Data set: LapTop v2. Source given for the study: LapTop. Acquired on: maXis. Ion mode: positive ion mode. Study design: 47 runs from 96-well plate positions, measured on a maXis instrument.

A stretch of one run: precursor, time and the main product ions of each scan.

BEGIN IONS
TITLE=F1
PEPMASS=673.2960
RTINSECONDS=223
107.050 8
137.059 15
151.039 100
152.044 12
159.081 8
169.053 10
181.050 57
197.132 7
203.108 8
254.159 7
297.100 7
313.087 9
323.142 7
419.217 7
END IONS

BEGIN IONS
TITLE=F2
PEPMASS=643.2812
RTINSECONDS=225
123.045 15
161.059 16
165.060 13
167.069 100
168.072 18
173.060 26
181.048 42
184.072 22
211.075 14
233.078 19
235.092 17
357.135 14
385.130 29
417.155 17
END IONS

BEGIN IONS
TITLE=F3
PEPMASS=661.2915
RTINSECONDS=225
120.084 13
137.059 31
153.056 14
167.072 44
173.062 13
181.048 100
182.052 16
221.079 16
233.080 16
265.088 14
351.225 22
385.127 13
399.108 14
415.136 20
END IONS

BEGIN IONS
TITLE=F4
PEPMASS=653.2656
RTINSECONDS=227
107.052 27
158.108 22
161.062 41
167.073 44
181.051 27
184.072 100
205.044 52
205.086 50
216.080 27
259.095 23
309.163 25
338.208 29
456.136 28
651.356 26
END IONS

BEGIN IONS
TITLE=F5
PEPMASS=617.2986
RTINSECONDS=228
117.068 39
119.088 38
137.057 41
147.043 34
162.070 32
167.069 100
179.105 40
181.061 36
246.114 37
293.164 38
295.094 39
335.094 71
389.147 64
615.306 38
END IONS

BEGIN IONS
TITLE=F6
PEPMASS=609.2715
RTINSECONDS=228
167.069 100
181.050 77
181.081 41
205.083 37
234.082 44
267.155 37
349.192 46
351.205 59
365.190 35
366.192 37
385.129 38
412.149 69
413.151 50
607.354 44
END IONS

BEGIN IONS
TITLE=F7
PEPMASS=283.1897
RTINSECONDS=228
95.097 10
107.048 100
108.052 15
109.063 20
117.054 10
133.067 10
147.082 16
153.072 19
159.114 10
165.060 10
169.102 10
180.035 11
211.076 11
252.110 11
END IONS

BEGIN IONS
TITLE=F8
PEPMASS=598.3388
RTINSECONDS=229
107.049 13
125.000 14
137.083 8
161.066 10
166.059 8
167.070 24
181.047 11
181.083 8
184.072 100
185.078 17
209.117 10
335.162 9
479.260 10
595.340 22
END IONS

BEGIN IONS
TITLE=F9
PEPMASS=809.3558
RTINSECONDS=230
117.067 25
137.060 47
167.071 100
173.059 31
181.048 78
207.065 37
233.081 24
385.120 38
387.142 29
389.149 28
391.206 27
613.229 44
614.226 30
806.312 30
END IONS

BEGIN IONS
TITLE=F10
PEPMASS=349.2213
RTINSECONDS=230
109.038 60
115.064 55
131.088 59
137.061 68
159.114 55
178.159 56
193.093 100
224.196 59
247.084 81
251.130 60
293.106 59
323.398 60
333.209 86
347.177 82
END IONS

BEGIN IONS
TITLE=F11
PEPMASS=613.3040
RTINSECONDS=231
131.083 27
147.040 27
167.070 100
173.058 59
181.049 65
191.106 28
193.117 28
385.131 30
387.142 46
412.154 30
417.150 35
441.150 61
610.234 29
611.338 49
END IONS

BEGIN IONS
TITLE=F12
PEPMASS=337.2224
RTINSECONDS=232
91.059 84
129.069 82
143.085 79
149.137 100
157.069 90
171.047 84
174.072 82
175.086 79
179.076 81
234.054 92
240.046 84
251.079 79
317.173 95
335.182 97
END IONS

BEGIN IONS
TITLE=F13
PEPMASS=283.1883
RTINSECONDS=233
100.860 10
107.050 100
108.055 19
123.081 9
132.058 9
133.063 9
142.081 9
147.080 16
165.071 10
168.059 9
189.085 9
209.058 11
215.055 9
263.167 9
END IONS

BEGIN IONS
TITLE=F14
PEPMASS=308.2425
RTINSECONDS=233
47.062 18
122.060 72
123.067 52
123.093 17
135.065 24
136.077 64
137.078 18
162.092 34
178.122 18
179.131 37
192.137 50
262.216 39
290.064 19
290.211 100
END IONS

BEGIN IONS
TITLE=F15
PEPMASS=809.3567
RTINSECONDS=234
121.065 18
137.062 28
143.086 16
167.071 100
173.059 19
181.050 42
205.092 17
233.080 16
355.119 18
385.128 41
387.144 21
388.148 20
613.233 43
614.225 29
END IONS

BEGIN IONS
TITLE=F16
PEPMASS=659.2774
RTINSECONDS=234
105.069 8
125.059 8
167.070 12
181.050 100
182.049 12
203.068 7
217.086 6
219.071 8
233.082 8
235.100 9
335.179 10
351.215 8
385.127 7
415.139 9
END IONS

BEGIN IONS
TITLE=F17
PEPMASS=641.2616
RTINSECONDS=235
123.046 22
137.064 23
147.078 21
159.115 22
165.055 21
167.071 78
173.060 36
181.050 100
203.073 32
236.149 30
351.216 20
411.149 25
637.398 21
639.374 20
END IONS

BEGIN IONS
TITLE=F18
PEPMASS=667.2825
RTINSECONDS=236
137.058 36
169.090 26
173.059 32
175.073 29
192.079 42
249.109 64
254.821 26
302.115 35
341.222 28
351.211 54
361.127 37
425.122 36
438.150 29
440.144 100
END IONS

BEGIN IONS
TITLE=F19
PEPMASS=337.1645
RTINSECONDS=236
48.052 13
89.872 14
146.064 14
146.115 14
149.062 14
164.087 13
171.037 14
219.131 13
222.117 13
234.066 13
302.201 14
330.291 17
335.137 16
335.182 100
END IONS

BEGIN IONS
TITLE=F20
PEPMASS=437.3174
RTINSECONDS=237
148.053 24
172.084 33
181.050 33
193.049 31
208.076 32
221.081 25
319.154 29
336.222 26
349.224 45
377.227 27
390.068 25
417.250 40
419.266 26
435.237 100
END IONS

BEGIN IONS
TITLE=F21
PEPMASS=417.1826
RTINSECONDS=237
103.054 39
117.070 42
145.067 42
147.045 25
152.045 31
161.059 25
167.070 100
173.059 68
175.070 25
181.049 50
190.065 36
191.068 26
217.087 35
315.104 24
END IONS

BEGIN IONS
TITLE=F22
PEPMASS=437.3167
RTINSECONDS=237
46.015 24
96.062 24
105.072 31
137.167 25
165.089 35
231.128 27
393.228 27
404.251 25
417.225 38
419.234 28
419.278 60
420.287 42
435.247 100
435.318 27
END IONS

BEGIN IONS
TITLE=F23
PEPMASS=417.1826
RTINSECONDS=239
103.054 73
115.051 27
125.060 33
133.026 28
145.064 36
147.081 27
151.039 73
156.060 37
163.076 51
167.070 100
173.058 32
176.051 31
181.049 53
191.069 75
END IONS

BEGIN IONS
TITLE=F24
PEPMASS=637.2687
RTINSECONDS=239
153.095 49
164.043 51
165.050 49
167.070 54
184.072 51
252.097 51
293.167 49
335.183 92
390.105 60
426.121 61
440.142 94
441.141 59
478.220 52
635.211 100
END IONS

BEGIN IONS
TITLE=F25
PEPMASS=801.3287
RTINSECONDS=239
123.080 42
157.097 48
167.105 52
175.039 100
181.053 52
181.126 41
219.058 52
226.148 49
329.108 42
337.189 41
385.121 88
386.129 48
399.140 94
412.246 40
END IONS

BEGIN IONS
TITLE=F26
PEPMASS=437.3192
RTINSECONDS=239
107.089 19
145.131 18
229.079 23
241.060 19
263.131 29
265.143 21
279.150 20
293.065 19
340.674 34
389.235 20
419.272 57
434.260 20
435.233 57
435.263 100
END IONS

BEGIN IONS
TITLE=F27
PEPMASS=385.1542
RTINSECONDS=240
125.059 36
153.053 60
181.065 61
206.074 45
207.079 55
223.074 37
234.064 43
250.061 47
252.078 100
265.089 39
276.076 41
281.079 39
295.098 36
305.080 54
END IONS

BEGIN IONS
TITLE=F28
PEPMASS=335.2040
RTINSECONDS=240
111.005 28
120.082 28
121.042 29
138.128 29
167.069 67
175.083 34
180.078 31
190.117 27
207.085 27
225.088 31
229.076 50
235.095 30
277.175 100
333.171 34
END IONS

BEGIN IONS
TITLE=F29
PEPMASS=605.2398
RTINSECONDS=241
162.103 50
181.052 79
293.174 58
294.132 49
335.200 49
340.134 90
393.097 49
395.101 54
407.198 53
408.122 100
409.114 66
410.134 63
412.152 50
588.321 50
END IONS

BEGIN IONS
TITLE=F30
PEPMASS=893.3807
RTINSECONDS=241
117.069 39
123.041 37
131.086 37
149.097 35
177.050 34
177.096 35
179.072 40
203.067 37
203.149 36
205.048 100
206.122 35
253.166 38
355.114 36
373.260 37
END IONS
